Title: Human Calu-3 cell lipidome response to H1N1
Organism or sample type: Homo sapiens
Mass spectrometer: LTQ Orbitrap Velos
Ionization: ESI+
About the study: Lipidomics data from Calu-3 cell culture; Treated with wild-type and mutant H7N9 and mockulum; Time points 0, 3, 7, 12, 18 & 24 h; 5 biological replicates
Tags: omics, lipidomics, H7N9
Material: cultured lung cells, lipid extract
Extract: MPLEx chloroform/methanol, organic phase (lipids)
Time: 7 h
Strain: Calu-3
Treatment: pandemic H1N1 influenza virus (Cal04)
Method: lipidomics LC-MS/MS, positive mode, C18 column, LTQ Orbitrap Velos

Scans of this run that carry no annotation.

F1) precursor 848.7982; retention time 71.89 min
95.084 -> 6 / 97.100 -> 4 / 109.099 -> 4 / 133.170 -> 4 / 169.833 -> 4
170.948 -> 3 / 173.029 -> 4 / 184.070 -> 100 / 185.074 -> 13 / 186.075 -> 6
203.896 -> 4 / 239.235 -> 5 / 398.990 -> 12 / 434.421 -> 3 / 455.918 -> 4
467.738 -> 3 / 477.876 -> 3 / 549.478 -> 30 / 551.493 -> 6 / 575.495 -> 23
577.510 -> 18 / 603.526 -> 6 / 605.514 -> 4 / 607.111 -> 4 / 638.652 -> 4
672.943 -> 7 / 762.836 -> 4

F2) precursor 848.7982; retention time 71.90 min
464.438 -> 41 / 491.468 -> 83 / 549.485 -> 29 / 556.296 -> 38 / 577.476 -> 34
591.546 -> 23 / 592.867 -> 23 / 593.725 -> 13 / 595.388 -> 17 / 650.559 -> 30
726.697 -> 100 / 739.529 -> 26 / 749.356 -> 43 / 789.723 -> 11 / 812.125 -> 14
845.096 -> 58

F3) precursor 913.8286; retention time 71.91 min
93.069 -> 18 / 95.084 -> 100 / 97.100 -> 40 / 107.084 -> 16 / 109.100 -> 73
111.115 -> 17 / 119.084 -> 10 / 121.099 -> 36 / 123.115 -> 31 / 133.100 -> 12
135.115 -> 31 / 137.130 -> 17 / 147.115 -> 9 / 149.131 -> 17 / 151.146 -> 8
159.115 -> 7 / 161.130 -> 6 / 175.146 -> 5 / 177.160 -> 5 / 184.070 -> 65
185.076 -> 5 / 189.161 -> 5 / 265.251 -> 5 / 313.272 -> 6 / 555.501 -> 12
573.511 -> 7 / 583.536 -> 12 / 601.549 -> 8

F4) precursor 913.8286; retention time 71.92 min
291.226 -> 3 / 555.604 -> 6 / 557.631 -> 5 / 564.625 -> 4 / 573.565 -> 8
575.572 -> 7 / 583.644 -> 12 / 601.585 -> 22 / 603.668 -> 34 / 605.699 -> 4
611.714 -> 3 / 614.655 -> 3 / 628.631 -> 11 / 629.686 -> 85 / 630.508 -> 5
631.677 -> 100 / 632.673 -> 4 / 633.743 -> 5 / 645.688 -> 3 / 649.794 -> 4
656.635 -> 3 / 657.578 -> 91 / 673.598 -> 3 / 685.588 -> 9 / 854.696 -> 4
878.008 -> 4 / 895.881 -> 48 / 896.851 -> 39

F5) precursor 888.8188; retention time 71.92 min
95.084 -> 21 / 96.087 -> 3 / 97.100 -> 17 / 107.084 -> 4 / 109.100 -> 15
111.116 -> 8 / 116.058 -> 3 / 121.099 -> 9 / 123.115 -> 8 / 135.115 -> 12
137.131 -> 4 / 184.071 -> 100 / 185.073 -> 7 / 265.250 -> 6 / 272.873 -> 3
296.187 -> 3 / 390.137 -> 3 / 547.626 -> 3 / 557.520 -> 7 / 558.533 -> 4
589.511 -> 11 / 603.523 -> 11 / 604.530 -> 5 / 606.546 -> 4 / 607.888 -> 3
631.556 -> 4 / 632.556 -> 6 / 870.775 -> 3

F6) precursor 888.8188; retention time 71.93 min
193.174 -> 4 / 423.850 -> 6 / 511.534 -> 5 / 529.591 -> 8 / 530.534 -> 6
547.642 -> 4 / 551.365 -> 4 / 557.484 -> 4 / 558.637 -> 5 / 576.576 -> 7
577.680 -> 5 / 578.676 -> 16 / 589.697 -> 5 / 592.657 -> 6 / 603.565 -> 40
604.645 -> 100 / 605.672 -> 11 / 606.612 -> 44 / 631.622 -> 56 / 632.641 -> 83
633.586 -> 6 / 634.821 -> 4 / 659.644 -> 4 / 660.768 -> 5 / 866.426 -> 6
869.995 -> 4 / 870.905 -> 54 / 871.822 -> 5

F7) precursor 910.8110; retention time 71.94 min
120.938 -> 21 / 124.999 -> 16 / 181.101 -> 16 / 184.070 -> 100 / 184.153 -> 17
221.194 -> 15 / 257.844 -> 16 / 336.262 -> 17 / 356.652 -> 16 / 489.701 -> 16
573.494 -> 19 / 600.490 -> 21 / 606.533 -> 43 / 625.524 -> 21 / 626.499 -> 38
628.524 -> 37

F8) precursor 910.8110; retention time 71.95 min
311.217 -> 2 / 563.594 -> 2 / 565.607 -> 35 / 577.696 -> 1 / 579.598 -> 1
599.630 -> 8 / 600.670 -> 4 / 604.743 -> 2 / 605.730 -> 2 / 606.621 -> 1
609.686 -> 1 / 613.653 -> 1 / 623.544 -> 1 / 625.524 -> 28 / 626.622 -> 15
627.558 -> 21 / 628.604 -> 28 / 629.504 -> 4 / 630.700 -> 2 / 632.658 -> 1
637.609 -> 2 / 653.612 -> 10 / 654.574 -> 7 / 655.599 -> 2 / 850.806 -> 1
892.217 -> 2 / 893.916 -> 32 / 910.808 -> 100

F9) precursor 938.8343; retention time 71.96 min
311.328 -> 1 / 561.671 -> 1 / 589.750 -> 12 / 591.699 -> 8 / 592.628 -> 22
593.642 -> 25 / 594.328 -> 2 / 599.621 -> 2 / 626.736 -> 3 / 627.735 -> 6
628.574 -> 2 / 629.635 -> 3 / 635.661 -> 1 / 638.743 -> 4 / 639.737 -> 17
651.761 -> 5 / 652.735 -> 5 / 653.623 -> 15 / 654.666 -> 6 / 655.605 -> 13
656.510 -> 5 / 657.852 -> 2 / 658.622 -> 2 / 680.653 -> 2 / 681.715 -> 2
904.058 -> 3 / 921.788 -> 100 / 922.492 -> 5

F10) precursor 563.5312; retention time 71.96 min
93.069 -> 3 / 95.084 -> 55 / 97.100 -> 100 / 107.084 -> 9 / 109.100 -> 41
111.115 -> 46 / 121.100 -> 23 / 123.115 -> 17 / 125.131 -> 7 / 135.115 -> 19
137.131 -> 7 / 149.130 -> 7 / 151.145 -> 4 / 163.146 -> 6 / 165.162 -> 6
203.076 -> 3 / 239.234 -> 7 / 247.240 -> 5 / 251.233 -> 5 / 265.248 -> 11
277.713 -> 3 / 328.729 -> 3 / 375.452 -> 2 / 407.153 -> 3 / 426.809 -> 3
448.995 -> 3 / 452.102 -> 3

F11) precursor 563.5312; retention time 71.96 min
123.157 -> 14 / 135.055 -> 32 / 137.034 -> 17 / 141.187 -> 13 / 149.111 -> 12
151.186 -> 16 / 163.125 -> 17 / 165.132 -> 20 / 167.110 -> 11 / 169.179 -> 42
191.141 -> 14 / 193.145 -> 8 / 205.235 -> 21 / 223.149 -> 7 / 239.224 -> 20
247.259 -> 11 / 251.274 -> 63 / 263.265 -> 12 / 265.242 -> 40 / 281.246 -> 54
289.287 -> 51 / 293.245 -> 8 / 307.277 -> 100 / 308.060 -> 12 / 311.266 -> 13
323.240 -> 32 / 489.659 -> 13 / 545.549 -> 17

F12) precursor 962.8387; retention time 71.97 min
95.084 -> 7 / 125.938 -> 2 / 145.136 -> 2 / 296.205 -> 3 / 311.290 -> 100
316.907 -> 3 / 341.383 -> 3 / 347.946 -> 3 / 443.805 -> 3 / 564.593 -> 3
616.321 -> 3 / 624.474 -> 4 / 626.519 -> 4 / 630.555 -> 3 / 632.580 -> 3
653.516 -> 3 / 678.833 -> 3 / 679.575 -> 5 / 680.560 -> 11 / 682.579 -> 4
812.682 -> 3 / 817.217 -> 3 / 917.791 -> 3 / 953.186 -> 3

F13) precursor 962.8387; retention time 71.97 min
311.269 -> 7 / 596.501 -> 6 / 597.531 -> 12 / 598.553 -> 9 / 599.553 -> 12
623.451 -> 34 / 624.542 -> 18 / 625.441 -> 20 / 626.708 -> 13 / 631.729 -> 6
651.585 -> 52 / 652.710 -> 14 / 653.603 -> 24 / 654.689 -> 21 / 658.483 -> 6
659.536 -> 8 / 677.513 -> 13 / 678.548 -> 18 / 679.612 -> 100 / 680.594 -> 23
681.605 -> 49 / 682.638 -> 21 / 705.620 -> 17 / 707.830 -> 12 / 708.718 -> 10
904.682 -> 7 / 919.081 -> 6 / 944.413 -> 8

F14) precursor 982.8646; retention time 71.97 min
91.053 -> 12 / 93.069 -> 31 / 95.084 -> 100 / 97.100 -> 30 / 105.069 -> 14
107.084 -> 29 / 109.100 -> 73 / 111.115 -> 12 / 119.084 -> 10 / 121.099 -> 59
123.115 -> 33 / 131.084 -> 6 / 133.099 -> 14 / 135.115 -> 40 / 137.130 -> 15
147.114 -> 10 / 149.130 -> 22 / 151.146 -> 9 / 161.130 -> 10 / 163.146 -> 13
175.146 -> 8 / 177.161 -> 6 / 247.238 -> 6 / 263.233 -> 14 / 265.249 -> 15
601.510 -> 12 / 683.587 -> 17 / 685.602 -> 18

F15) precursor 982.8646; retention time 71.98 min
573.540 -> 2 / 574.553 -> 1 / 575.543 -> 1 / 577.597 -> 2 / 599.542 -> 8
601.537 -> 19 / 603.618 -> 8 / 627.532 -> 8 / 629.600 -> 6 / 631.644 -> 7
634.652 -> 1 / 655.668 -> 9 / 657.674 -> 9 / 659.714 -> 5 / 681.766 -> 2
683.614 -> 46 / 685.631 -> 23 / 687.754 -> 3 / 709.661 -> 3 / 711.606 -> 2
741.887 -> 1 / 922.718 -> 1 / 925.859 -> 1 / 947.952 -> 7 / 964.144 -> 2
965.826 -> 100 / 966.739 -> 3

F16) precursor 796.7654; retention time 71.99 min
184.079 -> 100 / 202.971 -> 19 / 279.165 -> 30 / 406.289 -> 32 / 475.165 -> 15
485.159 -> 18 / 509.941 -> 25 / 517.531 -> 16 / 523.614 -> 45 / 530.526 -> 19
537.567 -> 39 / 564.662 -> 28 / 591.847 -> 17 / 616.655 -> 25 / 634.855 -> 39
655.646 -> 30 / 657.017 -> 24 / 663.333 -> 31 / 736.210 -> 20 / 737.635 -> 37
738.574 -> 23 / 760.772 -> 21 / 764.421 -> 37 / 769.895 -> 64 / 779.010 -> 69
779.917 -> 71 / 780.571 -> 25 / 787.449 -> 21

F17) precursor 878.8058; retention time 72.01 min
95.084 -> 28 / 97.100 -> 11 / 109.100 -> 20 / 111.115 -> 6 / 121.099 -> 6
123.115 -> 11 / 125.132 -> 3 / 135.115 -> 8 / 137.130 -> 5 / 149.130 -> 3
151.146 -> 3 / 163.146 -> 2 / 184.071 -> 37 / 221.224 -> 2 / 239.233 -> 11
247.239 -> 4 / 265.250 -> 13 / 267.265 -> 8 / 313.269 -> 4 / 341.302 -> 3
549.479 -> 5 / 551.496 -> 11 / 577.511 -> 93 / 579.526 -> 94 / 605.542 -> 100
607.550 -> 6 / 633.573 -> 3 / 819.605 -> 2

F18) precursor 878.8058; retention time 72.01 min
523.602 -> 1 / 549.698 -> 6 / 551.567 -> 12 / 577.580 -> 100 / 578.632 -> 2
579.580 -> 100 / 604.616 -> 3 / 605.613 -> 76 / 607.531 -> 6 / 633.690 -> 1
661.677 -> 1 / 689.866 -> 3 / 819.636 -> 10 / 860.924 -> 2 / 861.920 -> 10

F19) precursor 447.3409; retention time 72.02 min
103.104 -> 2 / 133.106 -> 3 / 141.007 -> 51 / 149.000 -> 6 / 253.088 -> 5
275.276 -> 4 / 289.148 -> 100 / 295.205 -> 4 / 307.202 -> 35 / 311.226 -> 2
326.190 -> 2 / 335.132 -> 3 / 362.380 -> 5 / 374.285 -> 2 / 387.332 -> 11
389.239 -> 12 / 389.976 -> 2 / 391.184 -> 2 / 401.801 -> 2 / 403.436 -> 5
411.384 -> 3 / 413.404 -> 2 / 415.181 -> 1 / 429.395 -> 23 / 430.357 -> 6
431.205 -> 5 / 432.182 -> 2 / 436.363 -> 2

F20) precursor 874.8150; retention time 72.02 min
95.084 -> 5 / 97.100 -> 2 / 109.100 -> 3 / 121.100 -> 3 / 123.115 -> 2
124.998 -> 3 / 135.115 -> 2 / 149.130 -> 1 / 184.070 -> 100 / 185.074 -> 18
186.074 -> 6 / 263.233 -> 1 / 265.250 -> 2 / 326.876 -> 1 / 341.915 -> 1
429.202 -> 1 / 511.320 -> 1 / 575.495 -> 18 / 575.955 -> 1 / 577.509 -> 9
591.432 -> 1 / 601.510 -> 8 / 603.525 -> 5

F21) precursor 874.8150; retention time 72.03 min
286.317 -> 29 / 408.369 -> 28 / 519.057 -> 43 / 559.972 -> 25 / 564.441 -> 34
576.918 -> 32 / 589.627 -> 60 / 592.730 -> 59 / 613.923 -> 40 / 618.570 -> 57
621.256 -> 47 / 623.407 -> 46 / 642.296 -> 34 / 664.588 -> 60 / 689.725 -> 34
691.347 -> 34 / 706.557 -> 64 / 719.635 -> 53 / 722.625 -> 26 / 740.206 -> 44
778.032 -> 100 / 814.904 -> 63 / 815.776 -> 57 / 819.009 -> 68 / 827.949 -> 38
828.776 -> 35 / 851.408 -> 43 / 867.405 -> 27

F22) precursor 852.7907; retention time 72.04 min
208.049 -> 14 / 283.910 -> 15 / 367.193 -> 16 / 517.466 -> 21 / 534.428 -> 12
535.511 -> 26 / 549.490 -> 54 / 551.519 -> 69 / 563.691 -> 14 / 565.644 -> 20
571.539 -> 19 / 579.549 -> 94 / 580.219 -> 19 / 582.506 -> 24 / 592.495 -> 14
597.660 -> 44 / 607.611 -> 29 / 609.608 -> 13 / 754.871 -> 12 / 793.778 -> 100
794.656 -> 13 / 796.374 -> 31 / 796.975 -> 14 / 810.801 -> 12 / 823.047 -> 11
828.298 -> 16 / 833.943 -> 16 / 835.062 -> 29

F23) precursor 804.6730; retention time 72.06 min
184.013 -> 100 / 185.030 -> 2 / 311.276 -> 1 / 464.499 -> 1 / 504.998 -> 2
521.594 -> 2 / 552.349 -> 1 / 561.768 -> 2 / 575.633 -> 1 / 663.545 -> 5
688.668 -> 2 / 694.815 -> 1 / 730.941 -> 2 / 744.812 -> 19 / 746.799 -> 3
747.535 -> 2 / 760.808 -> 2 / 768.914 -> 3 / 781.047 -> 1 / 782.949 -> 2
784.045 -> 1 / 786.616 -> 5 / 787.883 -> 3 / 795.407 -> 1

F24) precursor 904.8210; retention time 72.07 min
93.068 -> 4 / 95.084 -> 32 / 97.100 -> 16 / 107.084 -> 4 / 109.100 -> 26
111.115 -> 10 / 121.099 -> 13 / 123.115 -> 14 / 135.115 -> 12 / 137.130 -> 7
149.130 -> 8 / 163.146 -> 5 / 184.070 -> 38 / 239.233 -> 5 / 247.238 -> 7
265.249 -> 20 / 267.264 -> 6 / 313.269 -> 7 / 339.286 -> 5 / 341.301 -> 9
575.495 -> 15 / 577.509 -> 30 / 579.526 -> 23 / 603.525 -> 82 / 605.541 -> 100
607.556 -> 27 / 631.556 -> 40 / 633.574 -> 7

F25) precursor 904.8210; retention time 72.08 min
519.538 -> 1 / 547.645 -> 1 / 551.641 -> 3 / 575.611 -> 8 / 577.564 -> 28
579.566 -> 24 / 603.604 -> 87 / 604.509 -> 2 / 605.686 -> 100 / 606.486 -> 2
607.706 -> 29 / 630.927 -> 2 / 631.599 -> 41 / 633.678 -> 7 / 634.737 -> 2
661.240 -> 1 / 661.847 -> 1 / 687.689 -> 3 / 845.722 -> 7 / 887.208 -> 3
887.937 -> 24

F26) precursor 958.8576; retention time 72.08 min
93.069 -> 27 / 95.084 -> 100 / 97.100 -> 38 / 107.084 -> 23 / 109.100 -> 82
111.115 -> 22 / 121.099 -> 53 / 123.115 -> 38 / 135.115 -> 45 / 137.130 -> 23
149.130 -> 25 / 265.249 -> 22 / 602.513 -> 35 / 603.518 -> 27 / 606.544 -> 28
630.545 -> 35 / 631.551 -> 54 / 632.561 -> 24 / 633.565 -> 35 / 634.577 -> 24
635.580 -> 29 / 656.558 -> 34 / 657.566 -> 59 / 658.575 -> 67 / 659.581 -> 98
660.592 -> 43 / 661.594 -> 61 / 685.598 -> 34

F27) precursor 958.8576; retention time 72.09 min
574.700 -> 5 / 575.730 -> 5 / 579.568 -> 5 / 601.129 -> 5 / 602.629 -> 4
603.543 -> 9 / 605.585 -> 6 / 606.697 -> 8 / 607.559 -> 5 / 629.594 -> 9
630.609 -> 5 / 631.670 -> 12 / 632.648 -> 10 / 633.661 -> 9 / 634.743 -> 7
635.608 -> 7 / 656.674 -> 8 / 657.604 -> 24 / 658.670 -> 16 / 659.587 -> 20
660.616 -> 5 / 661.788 -> 11 / 685.641 -> 7 / 687.718 -> 8 / 923.926 -> 15
940.172 -> 11 / 941.096 -> 14 / 941.898 -> 100

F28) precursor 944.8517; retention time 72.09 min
95.084 -> 28 / 97.100 -> 16 / 107.084 -> 5 / 109.100 -> 20 / 111.115 -> 12
121.099 -> 15 / 123.115 -> 11 / 135.115 -> 18 / 137.130 -> 6 / 149.130 -> 9
151.146 -> 4 / 163.146 -> 4 / 247.238 -> 5 / 265.249 -> 21 / 279.264 -> 6
293.280 -> 8 / 307.295 -> 4 / 577.510 -> 6 / 589.510 -> 12 / 591.525 -> 5
603.525 -> 26 / 617.541 -> 49 / 631.556 -> 42 / 645.572 -> 100 / 657.570 -> 5
659.586 -> 12 / 671.586 -> 9 / 673.601 -> 5

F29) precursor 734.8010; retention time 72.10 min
153.122 -> 1 / 167.037 -> 1 / 169.096 -> 2 / 181.001 -> 2 / 183.164 -> 2
183.986 -> 19 / 195.167 -> 1 / 197.214 -> 2 / 209.128 -> 1 / 239.219 -> 1
267.211 -> 1 / 674.344 -> 2 / 675.692 -> 1 / 676.643 -> 1 / 699.675 -> 1
715.994 -> 3 / 717.034 -> 25 / 717.775 -> 100 / 718.706 -> 1

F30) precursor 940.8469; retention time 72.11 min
95.084 -> 41 / 97.100 -> 9 / 97.857 -> 7 / 105.068 -> 10 / 109.100 -> 21
111.115 -> 11 / 121.099 -> 17 / 123.114 -> 8 / 124.998 -> 8 / 133.100 -> 9
135.115 -> 14 / 161.128 -> 8 / 176.035 -> 7 / 184.070 -> 100 / 307.933 -> 7
433.657 -> 7 / 566.384 -> 8 / 593.351 -> 8
